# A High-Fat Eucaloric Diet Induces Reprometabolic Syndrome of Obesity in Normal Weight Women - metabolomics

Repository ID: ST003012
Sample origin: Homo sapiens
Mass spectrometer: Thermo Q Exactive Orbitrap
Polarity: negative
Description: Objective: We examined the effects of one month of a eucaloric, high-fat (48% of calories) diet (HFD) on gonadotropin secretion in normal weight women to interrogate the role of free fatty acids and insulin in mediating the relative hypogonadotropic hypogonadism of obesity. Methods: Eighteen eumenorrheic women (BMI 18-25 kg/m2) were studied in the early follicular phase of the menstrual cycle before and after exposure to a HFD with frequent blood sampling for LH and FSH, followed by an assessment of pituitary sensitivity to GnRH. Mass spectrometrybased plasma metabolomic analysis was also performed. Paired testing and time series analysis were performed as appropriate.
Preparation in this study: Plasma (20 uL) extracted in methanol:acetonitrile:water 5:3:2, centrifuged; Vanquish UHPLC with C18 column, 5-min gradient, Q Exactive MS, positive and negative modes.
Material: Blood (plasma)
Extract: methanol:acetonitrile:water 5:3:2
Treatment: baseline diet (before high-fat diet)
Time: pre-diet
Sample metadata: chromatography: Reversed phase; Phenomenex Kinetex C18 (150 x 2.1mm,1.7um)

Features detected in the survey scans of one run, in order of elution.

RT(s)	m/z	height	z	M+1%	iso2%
4	118.926	1.4e5	-	-	-
4	85.011	9.5e3	-	-	-
8	118.926	1.4e5	-	-	-
8	115.002	1.1e4	-	-	-
9	152.915	9.8e3	-	-	-
9	124.003	1.1e4	-	-	-
9	185.056	9.8e3	-	-	-
10	115.002	1.3e4	-	-	-
10	131.035	1.3e4	-	-	-
11	138.018	1.2e4	-	-	-
11	80.000	9.5e3	-	-	-
12	116.924	3.2e4	-	-	-
12	131.034	1.2e4	-	-	-
14	115.002	1.0e4	-	-	-
14	172.964	1.5e4	-	-	-
17	131.035	1.2e4	-	-	-
17	115.002	1.2e4	-	-	-
17	190.928	1.0e4	-	-	-
17	72.992	1.3e5	-	-	-
17	128.009	1.0e4	-	-	-
19	118.926	1.4e5	-	-	-
19	145.051	1.7e4	-	-	-
19	115.002	1.6e4	-	-	-
19	172.964	1.2e4	-	-	-
20	198.051	9.8e3	-	-	-
24	172.950	1.1e4	-	-	-
24	289.897	9.6e3	-	-	-
25	116.924	2.9e4	-	-	-
25	115.002	1.5e4	-	-	-
25	175.953	9.9e3	-	-	-
26	172.949	1.2e4	-	-	-
26	118.926	1.3e5	-	-	-
26	172.965	1.2e4	-	-	-
26	166.956	1.1e4	-	-	-
26	94.983	1.0e4	-	-	-
26	122.966	1.0e4	-	-	-
26	196.936	9.6e3	-	-	-
28	369.983	2.7e5	-	-	-
29	693.016	3.2e5	-	-	-
29	696.511	3.0e5	-	-	-
29	694.013	2.8e5	-	-	-
29	522.007	2.4e5	1	48	-
29	317.991	2.3e5	-	-	-
29	368.985	2.0e5	-	-	-
29	521.008	1.4e5	2	80	-
29	420.010	1.3e5	-	-	-
29	87.001	1.1e5	-	-	-
29	345.985	9.2e4	-	-	-
29	370.980	7.9e4	-	-	-
29	230.958	5.3e4	-	-	-
29	641.091	3.9e5	-	-	-
29	299.008	3.2e5	-	-	-
29	259.013	3.0e5	-	-	-
29	687.026	2.7e5	2	95	-
29	290.005	2.3e5	-	-	-
29	214.025	1.8e5	-	-	-
29	161.960	1.7e5	-	-	-
29	229.984	1.6e5	-	-	-
29	185.994	1.4e5	-	-	-
29	86.751	1.4e5	-	-	-
29	230.982	1.2e5	-	-	-
29	188.947	1.1e5	-	-	-
29	262.009	9.9e4	-	-	-
29	177.992	8.3e4	-	-	-
29	363.996	7.0e4	-	-	-
29	87.250	5.2e4	-	-	-
29	362.998	1.5e5	-	-	-
29	88.038	1.1e5	-	-	-
29	677.540	3.5e5	-	-	-
29	256.001	2.2e5	-	-	-
29	188.971	1.7e5	-	-	-
29	681.035	1.5e5	-	-	-
29	842.561	1.5e5	-	-	-
29	202.987	1.5e5	-	-	-
30	172.008	3.9e5	-	-	-
30	668.055	3.6e5	2	117	-
30	345.025	1.7e5	-	-	-
30	211.987	1.7e5	-	-	-
30	82.258	1.6e5	-	-	-
30	254.994	1.4e5	-	-	-
30	112.039	7.9e4	-	-	-
30	269.009	1.7e5	-	-	-
30	316.993	1.5e5	-	-	-
30	257.022	1.3e5	-	-	-
30	73.231	1.1e5	-	-	-
30	117.018	9.8e4	-	-	-
30	515.020	7.8e4	-	-	-
30	171.000	2.3e5	-	-	-
30	212.959	2.0e5	-	-	-
30	321.042	2.0e5	-	-	-
30	323.001	1.2e5	-	-	-
31	327.015	3.8e5	-	-	-
31	951.158	3.5e5	-	-	-
31	354.994	3.1e5	-	-	-
31	176.992	3.0e5	-	-	-
31	271.025	2.4e5	-	-	-
31	299.020	2.1e5	-	-	-
31	495.548	2.1e5	2	93	-
31	352.015	2.0e5	-	-	-
31	305.063	1.9e5	-	-	-
31	913.212	1.9e5	-	-	-
31	228.990	1.8e5	-	-	-
31	969.132	1.8e5	-	-	-
31	361.020	1.6e5	-	-	-
31	719.091	1.6e5	-	-	-
31	387.035	1.6e5	-	-	-
31	332.027	1.5e5	-	-	-
31	298.012	1.4e5	-	-	-
31	189.087	1.3e5	-	-	-
31	240.043	1.3e5	-	-	-
31	140.002	1.3e5	-	-	-
31	97.967	1.2e5	-	-	-
31	107.029	1.1e5	-	-	-
31	97.958	9.9e4	-	-	-
31	88.039	4.3e5	-	-	-
31	605.144	3.3e5	-	-	-
31	353.996	3.3e5	-	-	-
31	405.028	3.0e5	-	-	-
31	231.062	3.0e5	-	-	-
31	356.993	3.0e5	-	-	-
31	130.032	2.9e5	-	-	-
31	263.010	2.4e5	-	-	-
31	100.039	2.2e5	-	-	-
31	391.009	2.0e5	-	-	-
31	171.076	1.8e5	-	-	-
31	169.977	1.6e5	-	-	-
31	337.021	1.5e5	-	-	-
31	375.036	1.3e5	-	-	-
31	229.047	1.3e5	-	-	-
31	105.073	1.2e5	-	-	-
31	197.056	1.1e5	-	-	-
31	129.018	3.9e5	-	-	-
31	330.095	2.8e5	-	-	-
31	194.927	2.5e5	-	-	-
31	444.970	2.3e5	-	-	-
31	184.985	2.3e5	-	-	-
31	102.018	2.0e5	-	-	-
31	98.965	1.9e5	-	-	-
31	229.083	1.7e5	-	-	-
31	175.003	1.5e5	-	-	-
31	311.037	1.2e5	-	-	-
31	247.057	1.2e5	-	-	-
31	169.061	1.1e5	-	-	-
32	141.066	3.6e5	-	-	-
32	486.061	3.5e5	2	46	-
32	663.062	2.5e5	-	-	-
32	495.049	2.5e5	-	-	-
32	207.014	2.2e5	-	-	-
32	96.008	2.0e5	-	-	-
32	268.055	1.8e5	-	-	-
32	411.019	1.6e5	-	-	-
32	355.007	1.3e5	-	-	-
32	132.867	8.7e4	-	-	-
32	147.029	3.0e5	-	-	-
32	173.056	2.3e5	-	-	-
32	545.105	2.0e5	-	-	-
32	662.065	1.4e5	-	-	-
32	378.019	2.9e5	-	-	-
32	168.835	2.2e5	-	-	-
32	757.045	2.2e5	-	-	-
32	351.977	1.3e5	-	-	-
32	386.977	1.3e5	-	-	-
32	206.860	1.2e5	-	-	-
32	692.006	1.1e5	-	-	-
32	420.927	1.1e5	-	-	-
32	775.016	1.1e5	-	-	-
32	404.951	9.5e4	-	-	-
32	430.988	9.1e4	-	-	-
32	164.046	8.9e4	-	-	-
32	256.991	8.4e4	-	-	-
32	202.038	7.5e4	-	-	-
33	411.031	4.1e5	-	-	-
33	444.982	3.5e5	-	-	-
33	170.832	3.5e5	-	-	-
33	402.954	3.4e5	-	-	-
33	84.008	3.1e5	-	-	-
33	340.000	2.5e5	-	-	-
33	209.030	2.4e5	-	-	-
33	172.829	2.1e5	-	-	-
33	152.045	1.8e5	-	-	-
33	772.009	1.8e5	-	-	-
33	710.010	1.7e5	-	-	-
33	131.000	1.7e5	-	-	-
33	395.967	1.7e5	-	-	-
33	200.973	1.6e5	-	-	-
33	174.946	1.5e5	-	-	-
33	462.068	1.5e5	-	-	-
33	161.011	1.4e5	-	-	-
33	155.045	1.4e5	-	-	-
33	375.985	1.3e5	-	-	-
33	417.946	1.0e5	-	-	-
33	453.896	9.9e4	-	-	-
33	161.893	9.9e4	-	-	-
33	171.040	9.6e4	-	-	-
33	727.979	9.6e4	-	-	-
33	445.978	8.0e4	-	-	-
33	91.989	7.5e4	-	-	-
33	245.043	6.3e4	-	-	-
33	300.005	4.1e5	-	-	-
33	85.999	4.1e5	-	-	-
33	477.950	4.0e5	-	-	-
33	206.869	3.1e5	-	-	-
33	185.949	2.7e5	-	-	-
33	256.016	2.0e5	-	-	-
33	368.985	1.9e5	-	-	-
33	208.867	1.9e5	-	-	-
33	327.486	1.6e5	-	-	-
33	479.946	1.6e5	-	-	-
33	140.045	1.5e5	-	-	-
33	194.946	1.4e5	-	-	-
33	138.030	9.3e4	-	-	-
33	98.973	9.1e4	-	-	-
33	176.022	8.5e4	-	-	-
33	386.989	8.3e4	-	-	-
33	370.980	8.0e4	-	-	-
33	170.056	6.9e4	-	-	-
33	274.105	3.9e5	-	-	-
33	246.982	3.7e5	-	-	-
33	342.987	3.4e5	-	-	-
33	432.975	2.1e5	-	-	-
33	460.992	1.6e5	-	-	-
33	407.990	1.5e5	-	-	-
33	124.990	1.4e5	-	-	-
33	149.011	1.4e5	-	-	-
33	461.992	1.3e5	-	-	-
33	156.983	1.3e5	-	-	-
33	161.841	1.1e5	-	-	-
33	123.019	1.0e5	-	-	-
33	487.975	9.3e4	-	-	-
33	156.040	9.0e4	-	-	-
33	466.984	8.2e4	-	-	-
33	441.972	8.0e4	-	-	-
33	436.488	7.8e4	-	-	-
33	176.935	7.3e4	-	-	-
34	80.915	4.2e5	-	-	-
34	303.980	4.0e5	-	-	-
34	111.019	3.3e5	-	-	-
34	122.035	3.2e5	-	-	-
34	354.986	2.5e5	-	-	-
34	462.990	2.4e5	-	-	-
34	464.986	2.1e5	-	-	-
34	409.986	2.1e5	1	40	66
34	149.044	1.8e5	-	-	-
34	358.980	1.3e5	-	-	-
34	159.844	1.3e5	-	-	-
34	193.035	1.2e5	-	-	-
34	382.485	1.1e5	-	-	-
34	485.978	1.0e5	-	-	-
34	437.487	9.5e4	-	-	-
34	357.994	8.1e4	-	-	-
34	489.491	8.1e4	-	-	-
34	176.858	7.9e4	-	-	-
34	106.013	6.8e4	-	-	-
34	150.887	6.7e4	-	-	-
34	329.483	3.7e5	-	-	-
34	250.976	3.6e5	-	-	-
34	123.948	3.5e5	-	-	-
34	125.945	3.2e5	-	-	-
34	217.083	2.6e5	-	-	-
34	355.985	2.6e5	-	-	-
34	299.986	2.4e5	-	-	-
34	106.921	1.9e5	-	-	-
34	331.481	1.9e5	-	-	-
34	74.939	1.7e5	-	-	-
34	415.948	1.7e5	-	-	-
34	180.859	1.7e5	-	-	-
34	357.982	1.4e5	-	-	-
34	252.974	1.3e5	-	-	-
34	91.965	1.3e5	-	-	-
34	408.987	1.2e5	-	-	-
34	177.859	1.2e5	-	-	-
34	156.924	1.1e5	-	-	-
34	208.934	1.1e5	-	-	-
34	463.987	9.6e4	-	-	-
34	172.027	9.0e4	-	-	-
34	110.916	7.7e4	-	-	-
34	168.831	7.7e4	-	-	-
34	488.492	7.1e4	-	-	-
34	422.479	6.2e4	-	-	-
34	308.098	6.2e4	-	-	-
34	356.983	3.5e5	-	-	-
34	328.485	2.8e5	-	-	-
34	290.993	2.5e5	-	-	-
34	330.482	2.5e5	-	-	-
34	108.918	2.2e5	-	-	-
34	164.835	1.8e5	-	-	-
34	305.977	1.7e5	-	-	-
34	227.984	1.7e5	-	-	-
34	178.858	1.4e5	-	-	-
34	201.802	1.3e5	-	-	-
34	360.998	1.2e5	-	-	-
34	174.860	1.2e5	-	-	-
34	353.987	1.2e5	-	-	-
34	189.040	1.2e5	-	-	-
34	434.972	1.1e5	-	-	-
34	190.892	1.0e5	-	-	-
34	224.007	9.4e4	-	-	-
34	447.983	9.2e4	-	-	-
34	490.490	8.9e4	-	-	-
34	517.989	8.8e4	-	-	-
34	421.480	7.3e4	-	-	-
34	118.000	6.5e4	-	-	-
34	117.029	5.3e4	-	-	-
34	152.001	5.1e4	-	-	-
35	182.031	2.5e5	-	-	-
35	96.921	1.5e5	-	-	-
35	760.951	1.4e5	-	-	-
35	286.026	1.2e5	-	-	-
35	200.931	1.1e5	-	-	-
35	198.934	9.4e4	-	-	-
35	116.003	8.4e4	-	-	-
35	192.889	8.4e4	-	-	-
35	175.839	7.1e4	-	-	-
35	293.992	6.4e4	-	-	-
35	210.931	5.7e4	-	-	-
35	199.036	5.4e4	-	-	-
35	184.012	5.2e4	-	-	-
35	154.868	3.3e5	-	-	-
35	154.927	3.1e5	-	-	-
35	157.862	2.8e5	-	-	-
35	125.034	2.7e5	-	-	-
35	176.836	1.9e5	-	-	-
35	160.061	1.9e5	-	-	-
35	151.873	1.5e5	-	-	-
35	369.983	1.4e5	-	-	-
35	726.972	1.3e5	-	-	-
35	762.949	1.2e5	-	-	-
35	191.055	1.2e5	-	-	-
35	335.982	1.2e5	-	-	-
35	139.025	9.5e4	-	-	-
35	252.881	7.8e4	-	-	-
35	132.055	6.3e4	-	-	-
35	461.007	5.2e4	-	-	-
35	203.103	3.2e5	-	-	-
35	724.975	3.1e5	-	-	-
35	439.928	3.0e5	-	-	-
35	204.994	3.0e5	-	-	-
35	199.010	2.9e5	-	-	-
35	206.031	2.9e5	-	-	-
35	195.050	2.7e5	-	-	-
35	163.839	2.3e5	-	-	-
35	156.865	2.2e5	-	-	-
35	130.050	2.2e5	-	-	-
35	165.837	2.1e5	-	-	-
35	403.950	1.9e5	-	-	-
35	688.997	1.9e5	1	56	-
35	180.999	1.8e5	-	-	-
35	124.014	1.8e5	-	-	-
35	710.979	1.6e5	-	-	-
35	463.954	1.3e5	-	-	-
35	437.917	1.3e5	-	-	-
35	96.019	1.3e5	-	-	-
35	140.009	9.6e4	-	-	-
35	366.985	6.6e4	-	-	-
35	176.981	6.1e4	-	-	-
35	126.018	6.1e4	-	-	-
35	330.016	5.1e4	-	-	-
35	114.029	4.3e4	-	-	-
35	118.013	4.0e4	-	-	-
36	266.947	4.1e5	-	-	-
36	136.050	4.0e5	-	-	-
36	69.008	3.5e5	-	-	-
36	137.872	3.1e5	-	-	-
36	112.998	2.8e5	-	-	-
36	99.924	2.7e5	-	-	-
36	107.024	2.6e5	-	-	-
36	226.976	2.5e5	-	-	-
36	201.025	2.3e5	-	-	-
36	187.009	1.9e5	-	-	-
36	108.019	1.9e5	-	-	-
36	139.870	1.8e5	-	-	-
36	148.051	1.7e5	-	-	-
36	187.041	1.4e5	-	-	-
36	172.946	1.3e5	-	-	-
36	169.863	1.3e5	-	-	-
36	144.029	1.2e5	-	-	-
36	100.003	1.2e5	-	-	-
36	172.993	1.2e5	-	-	-
36	90.018	1.1e5	-	-	-
36	65.013	1.1e5	-	-	-
36	139.050	1.0e5	-	-	-
36	189.988	1.0e5	-	-	-
36	215.936	9.5e4	-	-	-
36	213.879	9.3e4	-	-	-
36	693.005	8.7e4	-	-	-
36	112.014	8.3e4	-	-	-
36	138.889	8.3e4	-	-	-
36	198.028	8.1e4	-	-	-
36	139.001	8.1e4	-	-	-
36	188.971	7.5e4	-	-	-
36	189.087	7.2e4	-	-	-
36	125.000	7.0e4	-	-	-
36	112.003	6.4e4	-	-	-
36	118.040	6.0e4	-	-	-
36	80.024	5.9e4	-	-	-
36	138.066	5.6e4	-	-	-
36	343.047	5.6e4	-	-	-
36	66.008	4.6e4	-	-	-
36	137.891	3.3e5	-	-	-
36	146.982	2.9e5	-	-	-
